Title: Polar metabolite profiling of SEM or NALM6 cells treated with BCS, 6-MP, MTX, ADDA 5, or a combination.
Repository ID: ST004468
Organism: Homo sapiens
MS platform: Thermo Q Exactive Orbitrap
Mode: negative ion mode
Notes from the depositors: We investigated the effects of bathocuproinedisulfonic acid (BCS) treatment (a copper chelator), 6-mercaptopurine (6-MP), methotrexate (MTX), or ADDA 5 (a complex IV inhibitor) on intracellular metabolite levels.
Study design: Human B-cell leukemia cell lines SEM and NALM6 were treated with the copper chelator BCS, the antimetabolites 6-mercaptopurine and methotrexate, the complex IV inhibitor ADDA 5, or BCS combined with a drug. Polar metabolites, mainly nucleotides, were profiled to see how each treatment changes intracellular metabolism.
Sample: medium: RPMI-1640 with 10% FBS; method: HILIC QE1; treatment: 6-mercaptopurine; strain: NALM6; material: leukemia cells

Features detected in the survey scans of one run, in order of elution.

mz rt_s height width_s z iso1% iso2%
185.987 762 3.7e5 8 - - -
347.026 764 2.2e6 7 1 15 3
127.004 764 1.4e6 7 - - -
335.017 764 1.0e6 10 - - -
361.042 764 9.1e5 12 - - -
155.018 764 6.1e5 7 - - -
199.008 775 2.4e6 5 - - -
306.986 775 1.3e6 3 1 15 10
335.017 775 1.0e6 3 1 15 9
337.042 775 6.4e5 3 1 11 -
124.017 775 6.1e5 5 - - -
229.977 775 4.8e5 4 1 7 4
185.987 775 3.9e5 5 - - -
306.986 783 1.4e6 8 1 14 10
175.025 785 3.3e6 7 1 6 4
213.982 785 3.2e6 8 1 7 5
128.035 785 3.1e6 8 1 5 -
135.030 785 2.4e6 8 1 4 12
145.014 785 1.8e6 7 - - -
127.004 785 1.7e6 7 1 6 -
147.030 785 1.6e6 5 - - -
129.019 785 1.6e6 7 - - -
105.019 785 1.3e6 7 - - -
138.020 785 1.2e6 10 1 6 -
169.992 785 1.2e6 8 1 5 5
335.017 785 1.1e6 8 1 14 8
182.010 785 1.1e6 10 1 14 -
106.996 785 9.4e5 8 1 8 -
172.958 785 8.8e5 8 - - -
191.020 785 8.5e5 7 - - -
111.009 785 7.5e5 5 - - -
115.004 785 6.9e5 7 - - -
136.040 785 6.0e5 8 - - -
123.999 785 6.0e5 8 - - -
99.009 785 6.0e5 5 - - -
257.982 785 4.6e5 8 1 15 27
129.031 785 4.0e5 5 - - -
185.987 785 4.0e5 8 - - -
124.017 785 4.0e5 7 - - -
165.041 785 4.0e5 8 - - -
166.015 785 3.8e5 5 - - -
366.971 785 3.7e5 10 - - -
229.977 787 6.1e5 5 1 8 4
110.025 787 5.4e5 8 - - -
122.025 787 5.2e5 8 - - -
117.019 787 4.3e5 5 - - -
394.965 796 5.7e6 4 1 14 7
302.052 796 5.3e6 4 1 12 2
289.021 796 3.0e6 3 1 11 2
240.052 796 1.4e6 3 1 9 -
306.986 796 1.2e6 4 1 13 9
335.017 796 8.5e5 3 - - -
106.996 796 6.5e5 7 - - -
172.958 796 6.4e5 8 - - -
342.045 796 6.4e5 4 1 12 -
216.051 796 4.9e5 10 - - -
123.999 796 4.6e5 7 - - -
337.042 796 3.9e5 3 - - -
147.030 798 2.7e6 8 - - -
135.030 798 2.4e6 10 - - -
105.019 798 1.8e6 8 - - -
101.025 798 1.2e6 8 - - -
136.041 798 6.2e5 10 - - -
115.004 800 8.9e5 8 - - -
306.986 806 1.2e6 3 1 13 10
335.017 806 1.0e6 3 - - -
229.977 806 6.6e5 6 1 8 -
240.052 806 5.2e5 3 - - -
185.987 806 4.7e5 7 - - -
129.019 808 1.9e6 8 - - -
166.015 808 4.6e5 8 - - -
117.019 808 4.5e5 7 - - -
306.986 813 1.9e6 5 1 11 9
335.017 813 1.6e6 4 1 13 7
106.996 813 1.0e6 8 - - -
127.004 813 9.9e5 13 - - -
289.021 813 9.6e5 4 1 10 -
302.052 813 8.7e5 4 - - -
123.999 813 7.2e5 5 - - -
319.013 813 6.9e5 5 1 12 3
154.948 813 5.5e5 5 - - -
232.925 813 4.1e5 4 - - -
255.233 813 3.9e5 5 1 16 -
257.982 813 3.6e5 5 1 14 -
175.025 814 2.5e6 12 - - -
138.020 814 1.4e6 16 - - -
185.987 814 5.4e5 7 - - -
111.009 818 9.8e5 5 - - -
99.009 818 8.8e5 7 - - -
89.024 818 7.6e5 7 - - -
117.019 818 5.9e5 7 - - -
94.981 819 5.2e6 7 - - -
135.030 819 2.6e6 18 - - -
88.988 819 1.6e6 7 - - -
80.965 819 7.4e5 7 - - -
75.009 819 7.1e5 7 - - -
129.031 819 6.5e5 8 - - -
73.017 819 5.8e5 7 - - -
87.009 819 5.7e5 7 - - -
136.040 819 5.4e5 18 - - -
229.977 819 5.4e5 4 - - -
103.004 819 4.8e5 7 - - -
96.970 819 4.5e5 7 - - -
251.016 819 3.9e5 5 - - -
347.026 819 3.9e5 5 1 16 -
111.009 826 9.8e5 7 - - -
166.015 826 8.8e5 7 1 9 -
99.009 826 8.2e5 10 - - -
89.025 826 7.5e5 5 - - -
117.019 826 6.0e5 7 - - -
229.977 826 5.6e5 5 - - -
319.013 826 5.2e5 7 - - -
251.016 826 5.0e5 5 1 9 -
335.008 826 3.7e5 7 1 15 3
232.925 829 3.6e5 3 - - -
94.981 837 4.5e6 5 - - -
103.004 837 7.9e5 10 - - -
80.965 839 5.1e5 5 - - -
131.083 842 1.2e6 7 - - -
136.040 842 7.4e5 18 - - -
154.948 842 5.6e5 15 - - -
214.000 844 4.5e6 16 1 6 -
173.105 844 3.5e6 15 1 7 -
175.025 844 3.4e6 21 1 6 -
306.986 844 2.6e6 5 1 14 9
335.017 844 2.1e6 5 1 14 9
170.010 844 2.1e6 8 1 7 -
138.020 844 2.0e6 15 - - -
127.004 844 1.3e6 44 1 7 -
183.113 844 1.1e6 10 - - -
172.958 844 1.1e6 31 - - -
185.987 844 9.7e5 15 - - -
116.929 844 6.5e5 7 - - -
194.906 844 5.5e5 7 - - -
257.982 844 5.2e5 5 - - -
165.041 844 4.5e5 20 - - -
127.999 844 4.1e5 21 - - -
155.000 844 3.8e5 15 - - -
80.965 846 1.4e6 10 - - -
89.025 846 1.0e6 5 - - -
117.019 846 9.8e5 5 - - -
191.020 846 9.6e5 11 - - -
75.009 846 8.6e5 7 - - -
161.009 846 4.9e5 11 - - -
88.988 847 2.4e6 18 1 2 -
101.025 847 1.0e6 16 - - -
251.016 847 9.6e5 5 1 5 -
96.970 847 5.8e5 10 - - -
76.970 847 5.1e5 10 - - -
254.016 847 5.1e5 5 - - -
95.980 847 4.8e5 10 - - -
74.025 847 4.8e5 11 - - -
83.025 847 4.4e5 16 - - -
85.030 847 4.1e5 10 - - -
88.004 849 9.8e5 13 - - -
85.004 849 6.4e5 15 - - -
84.009 849 5.9e5 15 - - -
135.030 851 4.5e6 38 - - -
105.019 851 2.7e6 18 1 4 -
138.020 851 2.3e6 30 - - -
99.009 851 1.0e6 13 - - -
111.009 851 9.1e5 7 - - -
117.020 851 8.0e5 13 - - -
137.036 851 5.8e5 39 1 9 -
126.020 851 4.9e5 38 - - -
306.986 852 1.6e6 9 - - -
229.977 852 9.1e5 5 1 7 4
115.004 854 2.1e6 15 - - -
174.017 854 1.2e6 15 - - -
76.988 854 7.4e5 8 - - -
150.017 854 5.1e5 10 - - -
103.004 856 1.5e6 13 1 3 -
73.017 857 2.0e6 15 - - -
170.010 860 1.7e6 7 - - -
214.000 862 4.8e6 11 1 8 -
116.929 862 4.8e5 13 - - -
194.906 862 4.0e5 11 - - -
229.977 864 1.3e6 5 1 7 6
251.016 864 7.9e5 3 1 9 -
254.016 864 6.0e5 3 - - -
95.980 865 4.0e5 8 - - -
229.977 867 1.5e6 3 1 7 5
80.965 867 1.3e6 10 - - -
191.020 867 1.0e6 10 - - -
111.009 867 1.0e6 33 - - -
251.016 867 9.0e5 3 - - -
96.970 867 5.8e5 10 - - -
76.970 867 5.4e5 8 - - -
254.016 867 4.9e5 4 - - -
161.009 867 4.9e5 10 - - -
73.017 869 1.8e6 7 - - -
115.004 869 1.8e6 8 1 4 -
174.017 869 1.1e6 23 - - -
85.004 869 4.9e5 11 - - -
84.009 869 3.9e5 13 - - -
335.017 870 7.8e5 7 1 15 -
73.017 874 2.3e6 7 1 2 -
115.004 874 1.9e6 16 - - -
103.004 874 1.5e6 13 - - -
150.017 874 5.0e5 11 - - -
